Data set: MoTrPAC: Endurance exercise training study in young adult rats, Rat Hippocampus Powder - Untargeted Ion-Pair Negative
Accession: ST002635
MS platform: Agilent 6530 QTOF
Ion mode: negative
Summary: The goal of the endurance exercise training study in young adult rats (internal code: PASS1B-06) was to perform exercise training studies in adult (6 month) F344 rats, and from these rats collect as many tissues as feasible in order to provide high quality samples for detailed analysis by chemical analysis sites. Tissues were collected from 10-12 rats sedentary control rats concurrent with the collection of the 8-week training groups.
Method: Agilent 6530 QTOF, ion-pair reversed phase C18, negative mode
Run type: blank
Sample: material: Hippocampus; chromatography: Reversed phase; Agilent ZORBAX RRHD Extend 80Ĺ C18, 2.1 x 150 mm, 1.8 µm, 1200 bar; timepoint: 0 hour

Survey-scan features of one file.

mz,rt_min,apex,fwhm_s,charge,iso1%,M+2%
871.599,16.64,7.5e2,7,-,-,-
508.313,16.64,7.0e2,19,-,-,-
1132.495,16.65,1.0e3,15,-,-,-
885.590,16.65,7.7e2,6,-,-,-
923.162,16.65,7.3e2,25,-,-,-
493.323,16.65,7.2e2,12,-,-,-
1076.497,16.67,1.5e3,39,-,-,-
901.595,16.67,1.1e3,22,-,-,-
572.312,16.67,1.0e3,11,1,54,-
879.662,16.67,8.4e2,10,-,-,-
962.542,16.69,2.0e3,38,1,45,-
878.561,16.69,1.7e3,18,-,-,-
598.968,16.69,9.8e2,8,-,-,-
903.578,16.69,7.8e2,9,-,-,-
863.626,16.69,7.3e2,7,-,-,-
734.617,16.70,7.5e2,15,-,-,-
743.643,16.70,7.0e2,16,-,-,-
904.522,16.70,6.5e2,8,-,-,-
552.374,16.70,6.3e2,7,-,-,-
1190.445,16.72,8.8e2,27,-,-,-
931.757,16.72,8.7e2,36,-,-,-
826.595,16.72,6.4e2,16,-,-,-
1046.507,16.74,1.8e3,15,-,-,-
1105.470,16.74,1.0e3,36,-,-,-
1016.735,16.74,9.8e2,53,-,-,-
904.571,16.74,6.6e2,13,-,-,-
937.475,16.74,6.4e2,15,-,-,-
820.604,16.75,1.5e3,17,-,-,-
880.527,16.75,1.4e3,18,1,66,-
815.709,16.75,6.2e2,6,-,-,-
1133.454,16.77,1.2e3,13,-,-,-
825.599,16.77,1.1e3,50,-,-,-
1162.477,16.77,6.9e2,27,-,-,-
1088.974,16.77,6.4e2,16,-,-,-
935.516,16.79,1.5e3,32,-,-,-
1189.444,16.79,1.3e3,29,-,-,-
742.805,16.79,9.6e2,10,-,-,-
708.503,16.79,8.7e2,10,-,-,-
992.523,16.79,8.0e2,32,-,-,-
799.692,16.79,7.7e2,21,-,-,-
570.329,16.79,6.7e2,15,-,-,-
328.197,16.79,6.3e2,8,-,-,-
907.547,16.80,1.2e3,39,-,-,-
63.993,16.80,7.7e2,22,-,-,-
554.302,16.80,6.2e2,6,-,-,-
706.548,16.82,1.0e3,20,-,-,-
761.801,16.82,9.2e2,26,-,-,-
709.499,16.82,8.8e2,14,-,-,-
758.575,16.82,6.9e2,43,-,-,-
596.430,16.82,6.3e2,10,-,-,-
1048.471,16.84,1.5e3,48,1,64,-
1047.517,16.84,1.5e3,42,-,-,-
852.495,16.84,1.1e3,6,-,-,-
803.628,16.84,1.0e3,11,-,-,-
669.449,16.84,9.1e2,28,-,-,-
828.790,16.84,8.6e2,22,-,-,-
369.300,16.84,8.0e2,8,-,-,-
759.647,16.84,8.0e2,9,-,-,-
590.392,16.84,6.6e2,8,-,-,-
861.623,16.85,1.6e3,12,-,-,-
903.568,16.85,1.0e3,11,-,-,-
705.519,16.85,9.4e2,21,-,-,-
655.430,16.85,7.9e2,11,-,-,-
964.494,16.85,7.5e2,16,-,-,-
774.586,16.87,1.8e3,36,1,56,45
708.496,16.87,1.6e3,22,-,-,-
879.564,16.87,1.0e3,14,-,-,-
930.539,16.87,8.5e2,19,1,72,-
879.516,16.89,1.6e3,22,-,-,-
780.563,16.89,1.1e3,17,-,-,-
576.376,16.89,8.4e2,37,-,-,-
813.594,16.89,7.4e2,7,-,-,-
132.923,16.89,7.2e2,7,-,-,-
853.503,16.89,7.1e2,14,-,-,-
1088.974,16.89,7.1e2,8,1,67,-
885.586,16.90,1.7e3,12,-,-,-
763.585,16.90,1.6e3,27,-,-,-
847.555,16.90,1.4e3,5,-,-,-
599.402,16.90,1.2e3,14,-,-,-
641.959,16.90,1.0e3,51,-,-,-
1161.474,16.90,8.5e2,43,-,-,-
941.604,16.90,8.2e2,12,-,-,-
773.664,16.90,7.9e2,22,-,-,-
1077.501,16.90,7.6e2,36,-,-,-
1183.463,16.90,7.5e2,13,-,-,-
1098.484,16.92,8.8e2,27,1,74,-
495.308,16.92,8.1e2,8,-,-,-
484.277,16.94,1.7e3,10,-,-,-
491.997,16.94,1.1e3,28,-,-,-
846.778,16.94,9.0e2,30,-,-,-
783.545,16.94,6.8e2,7,-,-,-
1134.450,16.94,6.7e2,25,-,-,-
814.596,16.94,6.4e2,18,-,-,-
450.009,16.94,6.3e2,14,-,-,-
820.594,16.95,2.0e3,13,-,-,-
963.491,16.95,1.4e3,51,-,-,-
706.554,16.95,1.3e3,16,-,-,-
848.525,16.95,9.8e2,7,-,-,-
633.042,16.95,8.7e2,57,-,-,-
716.604,16.95,7.7e2,7,-,-,-
1004.000,16.95,7.5e2,7,-,-,-
952.678,16.95,6.6e2,15,-,-,-
965.516,16.95,6.5e2,13,-,-,-
908.554,16.95,6.5e2,19,-,-,-
626.548,16.97,1.4e3,43,-,-,-
760.583,16.97,9.0e2,26,-,-,-
392.976,16.97,8.6e2,14,-,-,-
1186.688,16.97,7.3e2,43,-,-,-
874.577,16.99,1.2e3,13,-,-,-
848.580,16.99,1.1e3,24,-,-,-
879.565,16.99,1.0e3,9,-,-,-
1013.511,16.99,9.4e2,20,-,-,-
779.574,16.99,9.2e2,13,-,-,-
516.967,17.00,9.2e2,28,-,-,-
929.533,17.00,9.2e2,20,-,-,-
904.464,17.00,7.5e2,15,-,-,-
576.975,17.00,6.5e2,10,-,-,-
623.572,17.00,6.3e2,9,-,-,-
944.570,17.02,1.8e3,11,-,-,-
613.558,17.02,1.5e3,9,1,63,-
465.175,17.02,1.3e3,8,-,-,-
1007.511,17.02,1.3e3,27,-,-,-
963.542,17.02,1.1e3,12,-,-,-
601.944,17.02,9.2e2,10,-,-,-
898.624,17.02,8.9e2,9,-,-,-
968.520,17.02,7.6e2,9,-,-,-
562.930,17.02,6.2e2,29,-,-,-
1011.858,17.04,2.0e3,10,1,85,63
535.222,17.04,2.0e3,8,-,-,-
674.497,17.04,1.7e3,7,1,38,-
428.251,17.04,1.6e3,8,-,-,-
425.276,17.04,1.5e3,10,-,-,-
614.252,17.04,1.3e3,8,-,-,-
617.227,17.04,1.0e3,8,-,-,-
611.276,17.04,9.2e2,7,-,-,-
985.832,17.04,8.9e2,10,-,-,-
995.968,17.04,8.3e2,8,-,-,-
1082.833,17.05,1.2e3,9,1,54,-
510.253,17.05,1.2e3,14,-,-,-
854.583,17.05,1.2e3,14,-,-,-
712.619,17.05,1.1e3,11,-,-,-
1177.464,17.05,1.1e3,31,-,-,-
507.279,17.05,1.0e3,6,-,-,-
894.636,17.05,8.0e2,14,-,-,-
1029.873,17.07,1.7e3,12,1,77,68
426.280,17.07,9.4e2,5,-,-,-
557.320,17.07,8.3e2,14,-,-,-
957.552,17.07,6.8e2,4,-,-,-
538.198,17.09,1.0e3,11,-,-,-
776.580,17.09,9.9e2,20,-,-,-
757.520,17.09,9.7e2,5,-,-,-
625.419,17.09,9.6e2,44,-,-,-
622.444,17.09,8.9e2,19,-,-,-
683.947,17.09,6.3e2,33,-,-,-
572.312,17.10,1.8e3,7,-,-,-
878.556,17.10,1.5e3,10,-,-,-
941.590,17.10,1.2e3,9,-,-,-
593.021,17.10,1.1e3,28,-,-,-
929.549,17.10,1.1e3,10,-,-,-
897.632,17.12,1.2e3,24,-,-,-
415.328,17.12,9.2e2,7,-,-,-
959.617,17.12,9.1e2,16,-,-,-
496.309,17.12,9.0e2,27,-,-,-
905.582,17.12,8.2e2,16,-,-,-
852.497,17.12,7.8e2,16,-,-,-
773.668,17.12,7.0e2,10,-,-,-
494.329,17.14,1.6e3,16,-,-,-
750.547,17.14,1.3e3,40,-,-,-
778.567,17.14,1.0e3,11,-,-,-
911.645,17.14,8.0e2,7,-,-,-
1081.817,17.14,6.4e2,26,-,-,-
912.569,17.14,6.3e2,10,-,-,-
996.576,17.15,1.1e3,24,-,-,-
826.607,17.15,9.8e2,10,-,-,-
1087.503,17.15,9.5e2,21,-,-,-
714.620,17.15,9.5e2,8,-,-,-
1017.606,17.15,8.7e2,26,-,-,-
1084.536,17.15,8.5e2,9,-,-,-
954.563,17.15,7.9e2,7,-,-,-
392.975,17.15,6.6e2,14,-,-,-
1002.532,17.17,1.7e3,19,-,-,-
960.606,17.17,1.3e3,9,-,-,-
1026.525,17.17,7.9e2,5,-,-,-
492.324,17.17,7.9e2,13,-,-,-
999.554,17.19,1.2e3,23,-,-,-
898.609,17.19,1.2e3,16,-,-,-
568.316,17.19,8.0e2,14,-,-,-
775.591,17.19,7.2e2,4,-,-,-
884.737,17.20,8.0e2,22,-,-,-
928.619,17.20,6.6e2,11,-,-,-
495.332,17.22,8.7e2,9,-,-,-
814.592,17.22,6.8e2,7,-,-,-
997.582,17.22,6.2e2,9,-,-,-
382.132,17.22,6.2e2,6,-,-,-
1003.530,17.24,8.7e2,17,-,-,-
877.654,17.24,8.4e2,12,-,-,-
716.602,17.24,8.1e2,9,-,-,-
974.603,17.24,7.3e2,6,-,-,-
904.470,17.24,6.4e2,12,-,-,-
978.579,17.24,6.2e2,11,-,-,-
